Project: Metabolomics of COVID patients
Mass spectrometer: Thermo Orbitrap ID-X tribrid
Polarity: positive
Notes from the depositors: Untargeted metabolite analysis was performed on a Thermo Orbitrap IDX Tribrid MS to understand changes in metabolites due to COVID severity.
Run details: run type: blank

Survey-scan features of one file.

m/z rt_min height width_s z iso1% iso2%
389.2717 10.48 5.6e5 10 - - -
280.1625 10.48 5.4e5 3 - - -
240.1958 10.48 5.1e5 4 - - -
286.2279 10.48 3.8e5 3 - - -
367.2453 10.48 2.5e6 17 - - -
354.2849 10.48 1.5e6 5 - - -
299.1619 10.48 1.4e6 4 - - -
311.2015 10.48 8.1e5 19 - - -
261.1462 10.48 7.9e5 5 - - -
315.2141 10.48 7.3e5 4 - - -
391.3238 10.48 7.0e5 11 - - -
239.1826 10.48 5.6e5 18 - - -
203.1067 10.48 4.9e5 5 - - -
338.2663 10.48 4.4e5 3 - - -
241.1774 10.49 3.0e6 4 1 21 -
81.0701 10.49 1.8e6 35 - - -
231.1591 10.49 1.4e6 8 - - -
165.1638 10.49 8.3e5 11 - - -
315.2715 10.49 7.1e5 8 - - -
161.0961 10.49 5.7e5 4 - - -
244.1807 10.49 4.6e5 7 - - -
324.2592 10.49 4.5e5 4 - - -
209.1537 10.50 3.0e6 4 - - -
211.1693 10.50 2.9e6 14 - - -
277.1798 10.50 2.4e6 3 - - -
426.2725 10.50 1.3e6 16 - - -
197.0961 10.50 9.7e5 2 - - -
137.0962 10.50 7.1e5 24 - - -
199.1329 10.50 5.9e5 2 - - -
103.0755 10.50 5.7e5 2 - - -
301.2194 10.50 2.2e6 11 - - -
345.2818 10.50 1.6e6 14 - - -
219.1955 10.50 1.5e6 4 - - -
441.2641 10.50 9.5e5 15 - - -
198.1852 10.50 8.4e5 4 - - -
305.2088 10.50 8.0e5 22 - - -
345.2455 10.50 7.1e5 15 - - -
217.1951 10.50 6.4e5 7 - - -
129.0911 10.50 4.7e5 4 - - -
197.1899 10.51 1.7e6 13 - - -
412.2569 10.51 1.3e6 11 - - -
186.1852 10.51 1.1e6 7 - - -
221.1900 10.51 1.0e6 11 - - -
424.2567 10.51 9.9e5 4 - - -
277.2166 10.51 9.8e5 6 - - -
430.3347 10.51 9.8e5 6 - - -
350.2382 10.51 9.6e5 16 - - -
317.2089 10.51 9.4e5 5 - - -
388.3420 10.51 9.0e5 8 - - -
432.3503 10.51 7.4e5 24 - - -
214.1883 10.51 7.2e5 10 - - -
272.2123 10.51 5.8e5 3 - - -
165.0910 10.51 5.4e5 6 - - -
295.2453 10.51 4.9e5 6 - - -
255.1955 10.52 2.4e6 23 - - -
373.2766 10.52 2.3e6 21 - - -
263.1982 10.52 1.9e6 8 - - -
297.1857 10.52 8.8e5 6 - - -
389.1116 10.52 8.2e5 3 - - -
386.3264 10.52 6.9e5 9 - - -
141.1274 10.52 6.8e5 6 - - -
413.2872 10.52 6.8e5 5 - - -
157.1223 10.52 6.2e5 6 - - -
225.1460 10.52 5.8e5 2 - - -
326.2593 10.52 5.8e5 6 - - -
323.2396 10.52 5.6e5 5 - - -
203.1794 10.52 4.6e5 4 - - -
328.3113 10.52 4.3e5 3 - - -
411.0937 10.52 2.1e6 3 - - -
83.0857 10.52 1.6e6 18 - - -
123.1169 10.52 1.5e6 25 - - -
241.1800 10.52 1.4e6 8 - - -
238.2166 10.52 8.6e5 4 - - -
444.3503 10.52 7.2e5 18 - - -
345.2629 10.52 7.0e5 6 - - -
307.2817 10.52 6.5e5 2 - - -
329.2686 10.52 6.2e5 8 - - -
179.1794 10.52 6.2e5 7 - - -
289.1775 10.52 6.0e5 3 - - -
99.0806 10.52 5.5e5 19 - - -
249.1850 10.53 3.2e6 4 - - -
335.2402 10.53 1.8e6 18 - - -
315.2530 10.53 1.3e6 8 - - -
252.2039 10.53 1.0e6 21 - - -
125.0962 10.53 7.7e5 23 - - -
284.2123 10.53 6.1e5 14 - - -
270.1965 10.53 4.6e5 10 - - -
181.1587 10.54 2.6e6 11 - - -
297.0826 10.54 1.8e6 5 - - -
347.1254 10.54 1.4e6 4 - - -
167.0339 10.54 1.1e6 5 - - -
219.2107 10.54 1.1e6 10 - - -
115.0755 10.54 1.0e6 12 - - -
139.0754 10.54 9.9e5 12 - - -
228.1859 10.54 8.0e5 11 - - -
237.0793 10.54 5.5e5 4 - - -
269.1724 10.54 4.9e5 4 - - -
421.2745 10.54 4.8e5 9 - - -
384.2628 10.54 4.5e5 4 - - -
343.2950 10.54 2.2e6 4 - - -
325.1435 10.54 1.2e6 4 - - -
351.0905 10.54 9.0e5 8 - - -
488.2938 10.54 8.7e5 15 - - -
196.1777 10.54 6.9e5 4 - - -
402.3032 10.54 5.9e5 9 - - -
368.2488 10.54 5.7e5 4 - - -
188.1645 10.54 5.5e5 2 - - -
243.1775 10.55 2.9e6 22 - - -
283.2268 10.55 2.4e6 20 1 27 -
340.2540 10.55 1.5e6 5 - - -
326.2455 10.55 1.4e6 3 - - -
243.1355 10.55 9.2e5 5 - - -
281.1908 10.55 9.0e5 13 - - -
267.2139 10.55 7.7e5 14 - - -
289.1540 10.55 6.7e5 3 - - -
95.0857 10.56 3.3e6 35 - - -
267.1720 10.56 1.6e6 4 - - -
229.0859 10.56 1.4e6 3 - - -
257.2475 10.56 1.4e6 20 - - -
427.2849 10.56 1.4e6 18 - - -
281.2094 10.56 1.2e6 7 - - -
341.2762 10.56 9.8e5 3 - - -
261.2213 10.56 9.7e5 26 - - -
205.1951 10.56 7.6e5 15 - - -
249.2213 10.56 4.7e5 4 - - -
393.2613 10.56 4.6e5 5 - - -
90.0415 10.56 3.6e5 2 - - -
325.2559 10.56 2.6e6 32 - - -
344.2695 10.56 2.4e6 25 - - -
363.2390 10.56 2.3e6 2 1 27 -
263.2369 10.56 2.2e6 20 - - -
291.2295 10.56 1.6e6 5 - - -
265.2162 10.56 1.6e6 11 - - -
383.2038 10.56 1.5e6 3 - - -
163.1481 10.56 9.5e5 24 - - -
280.2272 10.56 8.1e5 5 - - -
95.0493 10.56 7.0e5 13 - - -
189.1274 10.56 5.0e5 6 - - -
221.2264 10.56 4.3e5 6 - - -
98.9843 10.56 3.7e5 2 - - -
299.2402 10.57 2.6e6 34 1 16 -
235.2057 10.57 1.4e6 12 - - -
314.2771 10.57 1.3e6 6 - - -
283.1880 10.57 1.1e6 5 - - -
245.2264 10.57 1.0e6 15 - - -
183.1379 10.57 8.4e5 17 - - -
368.4247 10.57 7.1e5 4 - - -
94.0415 10.57 7.0e5 16 - - -
143.1067 10.57 6.7e5 6 - - -
343.1537 10.57 6.4e5 2 - - -
377.2662 10.57 6.2e5 6 - - -
167.1067 10.57 5.4e5 3 - - -
330.2541 10.57 4.9e5 10 - - -
314.2593 10.57 4.7e5 10 - - -
387.2922 10.58 1.3e6 11 - - -
242.2196 10.58 1.2e6 18 - - -
242.2016 10.58 1.2e6 14 - - -
317.2687 10.58 1.2e6 7 - - -
413.3057 10.58 9.4e5 21 - - -
360.3009 10.58 6.2e5 16 - - -
238.2247 10.58 5.8e5 14 - - -
297.2245 10.58 2.5e6 22 1 20 -
399.2901 10.58 1.2e6 17 - - -
151.1481 10.58 7.5e5 20 - - -
280.2635 10.58 7.2e5 2 - - -
445.2558 10.58 6.9e5 5 - - -
131.0856 10.58 6.4e5 5 - - -
372.3106 10.58 6.2e5 26 - - -
217.1951 10.58 6.0e5 3 - - -
245.1747 10.58 5.8e5 7 - - -
169.1224 10.58 5.0e5 4 - - -
313.1435 10.59 2.5e6 2 1 25 -
277.2139 10.59 2.2e6 19 - - -
335.1254 10.59 1.9e6 3 - - -
119.0856 10.59 1.1e6 3 - - -
177.1637 10.59 9.3e5 13 - - -
357.3091 10.59 7.2e5 7 - - -
217.1434 10.59 4.9e5 2 - - -
76.0759 10.59 4.1e5 5 - - -
163.0390 10.60 3.4e6 5 - - -
237.2213 10.60 2.9e6 14 - - -
91.0544 10.60 1.9e6 4 - - -
237.1847 10.60 1.7e6 2 - - -
387.2715 10.60 1.1e6 3 - - -
325.2177 10.60 7.6e5 17 - - -
85.1014 10.60 5.6e5 21 - - -
397.2376 10.60 5.5e5 3 - - -
311.2402 10.60 3.4e6 22 1 22 -
211.2057 10.60 2.5e6 12 1 25 -
370.2850 10.60 2.4e6 23 - - -
315.2351 10.60 2.1e6 20 - - -
439.2849 10.60 1.9e6 21 - - -
267.1566 10.60 1.1e6 4 - - -
181.0495 10.60 1.0e6 4 - - -
296.2584 10.60 1.0e6 6 - - -
183.1016 10.60 8.3e5 8 - - -
233.2111 10.60 8.0e5 3 - - -
354.3366 10.60 6.5e5 7 - - -
153.1274 10.60 6.3e5 5 - - -
230.1444 10.60 5.7e5 13 - - -
314.2689 10.60 5.7e5 5 - - -
415.2848 10.60 5.7e5 8 - - -
229.1797 10.60 5.6e5 4 - - -
339.2885 10.60 5.1e5 3 - - -
405.2428 10.60 4.4e5 6 - - -
410.2775 10.61 3.2e6 25 - - -
311.2580 10.61 2.6e6 16 - - -
277.2375 10.61 1.4e6 3 - - -
338.2325 10.61 1.3e6 4 - - -
463.1304 10.61 1.1e6 4 - - -
317.2088 10.61 8.7e5 6 - - -
411.2710 10.61 6.3e5 16 - - -
233.1535 10.61 5.1e5 6 - - -
343.2837 10.61 2.2e6 27 - - -
392.3134 10.61 1.7e6 4 - - -
484.2553 10.61 1.5e6 4 - - -
485.1123 10.61 1.3e6 4 - - -
377.2480 10.61 1.2e6 15 - - -
356.3157 10.61 1.1e6 12 - - -
445.1196 10.61 9.4e5 4 - - -
391.2637 10.61 7.8e5 6 - - -
268.2271 10.61 5.7e5 4 - - -
326.2593 10.61 5.0e5 11 - - -
359.2975 10.62 2.8e6 22 - - -
271.2089 10.62 2.7e6 30 1 23 -
370.3313 10.62 1.9e6 6 1 31 -
191.1430 10.62 5.3e5 7 - - -
320.2278 10.63 2.8e6 22 - - -
307.2245 10.63 1.9e6 20 1 26 27
221.1536 10.63 1.6e6 4 - - -
338.2592 10.63 1.2e6 16 - - -
371.1827 10.63 1.2e6 3 - - -
404.2360 10.63 9.4e5 5 - - -
270.2329 10.63 8.9e5 26 - - -
99.0806 10.63 6.1e5 10 - - -
297.1857 10.63 4.6e5 2 - - -
502.3095 10.63 4.9e5 7 - - -
118.9791 10.63 4.2e5 3 - - -
399.3101 10.63 3.4e5 3 - - -
207.1744 10.64 1.2e6 9 - - -
352.3210 10.64 6.3e5 5 - - -
300.2898 10.64 5.5e5 6 - - -
193.1950 10.64 4.9e5 7 - - -
130.0652 10.64 4.7e5 3 - - -
395.2862 10.64 4.0e5 3 - - -
462.3061 10.65 3.1e6 3 1 24 -
293.1748 10.65 2.3e6 6 1 22 -
403.2326 10.65 2.1e6 3 - - -
381.2606 10.65 1.6e6 27 - - -
315.1568 10.65 1.2e6 4 - - -
273.1849 10.65 1.2e6 4 - - -
277.2167 10.65 8.2e5 4 - - -
90.0415 10.65 7.1e5 2 - - -
329.2684 10.65 6.8e5 7 - - -
459.2353 10.65 6.0e5 4 - - -
376.2954 10.65 5.9e5 4 - - -
129.0910 10.65 4.7e5 7 - - -
181.1222 10.65 4.5e5 5 - - -
332.2584 10.65 3.8e5 2 - - -
111.0207 10.65 1.3e6 20 - - -
255.1956 10.65 1.1e6 7 - - -
298.2741 10.65 9.3e5 4 - - -
373.3131 10.65 8.1e5 14 - - -
395.2852 10.65 5.4e5 3 - - -
440.2882 10.65 5.3e5 15 - - -
366.2997 10.65 4.9e5 9 - - -
250.1550 10.65 4.3e5 5 - - -
385.1982 10.65 4.1e5 3 - - -
285.2245 10.66 2.3e6 33 - - -
353.2869 10.66 1.8e6 15 - - -
225.2213 10.66 1.5e6 18 - - -
266.2559 10.66 1.2e6 16 - - -
311.2766 10.66 8.4e5 23 - - -
351.2711 10.66 7.0e5 13 - - -
453.3007 10.66 6.5e5 17 - - -
295.2064 10.66 6.4e5 13 - - -
282.2791 10.66 5.8e5 5 - - -
252.2040 10.66 5.6e5 6 - - -
345.2993 10.66 5.5e5 17 - - -
137.0962 10.66 5.0e5 10 - - -
300.2437 10.66 4.8e5 2 - - -
391.2815 10.66 4.3e5 4 - - -
329.2507 10.67 2.3e6 19 - - -
203.1430 10.67 1.2e6 4 - - -
307.2816 10.67 7.7e5 14 - - -
351.2505 10.67 3.3e6 34 - - -
209.1900 10.67 2.1e6 20 - - -
394.3291 10.67 1.7e6 7 1 37 -
385.3129 10.67 4.6e5 4 - - -
215.1642 10.67 3.9e5 4 - - -
169.1222 10.67 3.8e5 2 - - -
344.3059 10.68 2.8e6 19 - - -
269.2112 10.68 2.6e6 6 - - -
416.3553 10.68 1.9e6 19 - - -
443.2404 10.68 1.2e6 4 - - -
359.2786 10.68 9.1e5 22 - - -
365.2480 10.68 8.4e5 8 - - -
425.1091 10.68 8.4e5 6 - - -
285.2699 10.68 7.8e5 14 - - -
141.0911 10.68 6.1e5 9 - - -
372.1008 10.68 5.8e5 4 - - -
148.0969 10.68 4.3e5 4 - - -
249.2577 10.69 2.7e6 14 - - -
69.0701 10.69 1.5e6 4 - - -
137.0629 10.69 1.4e6 19 - - -
247.2268 10.69 9.3e5 4 - - -
449.2871 10.69 8.1e5 2 - - -
287.2217 10.69 8.0e5 4 - - -
371.1738 10.69 6.4e5 2 - - -
345.2629 10.69 6.3e5 10 - - -
358.3315 10.69 6.0e5 4 - - -
293.2474 10.69 6.0e5 9 - - -
125.0598 10.69 5.9e5 6 - - -
249.2214 10.69 5.4e5 14 - - -
432.3866 10.69 4.9e5 6 - - -
254.2558 10.69 3.9e5 4 - - -
214.1882 10.69 3.2e5 4 - - -
399.2141 10.69 3.2e6 6 1 26 -
401.2873 10.69 2.7e6 3 1 19 -
395.2762 10.69 1.2e6 17 - - -
109.0317 10.69 1.1e6 4 - - -
231.1591 10.69 8.9e5 4 - - -
291.2531 10.69 7.6e5 3 - - -
247.1694 10.69 7.0e5 6 - - -
345.3181 10.69 6.1e5 10 - - -
429.3006 10.69 5.4e5 15 - - -
237.0793 10.69 5.4e5 28 - - -
102.1279 10.69 4.8e5 21 - - -
275.1982 10.69 4.7e5 2 - - -
354.2849 10.69 4.7e5 3 - - -
298.2459 10.70 3.4e6 29 - - -
258.2427 10.70 2.3e6 3 - - -
251.2370 10.70 1.1e6 10 - - -
374.3263 10.70 6.7e5 6 - - -
71.0858 10.70 6.6e5 20 - - -
296.1914 10.70 6.3e5 4 - - -
371.1011 10.71 2.2e6 6 - - -
353.2663 10.71 1.7e6 20 - - -
295.2632 10.71 1.5e6 14 - - -
388.3241 10.71 1.4e6 12 - - -
335.2792 10.71 1.2e6 4 - - -
265.2163 10.71 1.1e6 2 - - -
446.3658 10.71 9.7e5 14 - - -
91.0212 10.71 8.1e5 18 - - -
297.2037 10.71 7.8e5 3 - - -
428.1984 10.71 7.5e5 3 - - -
419.3367 10.71 6.4e5 4 - - -
559.1310 10.71 6.0e5 3 - - -
242.2560 10.71 4.8e5 9 - - -
270.2509 10.71 2.0e6 12 - - -
369.1248 10.71 9.8e5 2 - - -
417.3587 10.71 9.0e5 9 - - -
413.2298 10.71 6.6e5 6 - - -
314.2386 10.71 5.6e5 4 - - -
324.2898 10.71 5.3e5 2 - - -
272.2123 10.71 4.6e5 3 - - -
315.2715 10.71 4.1e5 7 - - -
123.0473 10.72 2.6e6 34 - - -
357.3182 10.72 2.1e6 29 1 31 -
97.1014 10.72 1.8e6 23 - - -
371.3266 10.72 1.4e6 3 - - -
329.2872 10.72 1.2e6 14 - - -
436.3056 10.72 8.0e5 5 - - -
305.2687 10.72 7.9e5 8 - - -
125.1326 10.72 7.9e5 11 - - -
419.3134 10.72 6.4e5 10 - - -
229.1798 10.72 5.1e5 4 - - -
385.3316 10.72 4.0e5 5 - - -
212.0530 10.73 2.8e6 4 1 23 -
223.2057 10.73 1.8e6 26 - - -
105.0368 10.73 1.4e6 19 - - -
343.2931 10.73 1.0e6 4 - - -
390.2978 10.73 9.6e5 4 - - -
321.2611 10.73 9.3e5 9 - - -
333.2039 10.73 6.8e5 4 - - -
321.2038 10.73 5.1e5 4 - - -
382.2642 10.73 5.0e5 3 - - -
307.2609 10.73 2.0e6 17 - - -
341.2774 10.73 9.6e5 7 - - -
354.2698 10.73 4.9e5 4 - - -
445.2654 10.73 3.9e5 4 - - -
328.2748 10.74 2.8e6 23 - - -
430.3710 10.74 2.4e6 17 - - -
368.3158 10.74 1.1e6 4 - - -
333.2766 10.74 7.7e5 3 - - -
163.0605 10.74 6.0e5 10 - - -
411.2786 10.74 5.7e5 8 - - -
443.2493 10.74 5.3e5 8 - - -
441.3006 10.75 5.1e5 11 - - -
371.2217 10.75 4.7e5 2 - - -
355.3198 10.75 3.6e5 5 - - -
327.2508 10.75 2.7e6 8 - - -
241.2526 10.75 2.4e6 9 - - -
311.2946 10.75 1.6e6 4 - - -
407.2785 10.75 8.9e5 3 - - -
309.2223 10.75 7.2e5 11 - - -
295.1517 10.75 6.4e5 5 - - -
342.2538 10.75 6.3e5 6 - - -
112.1122 10.75 5.9e5 7 - - -
401.1966 10.75 5.6e5 3 - - -
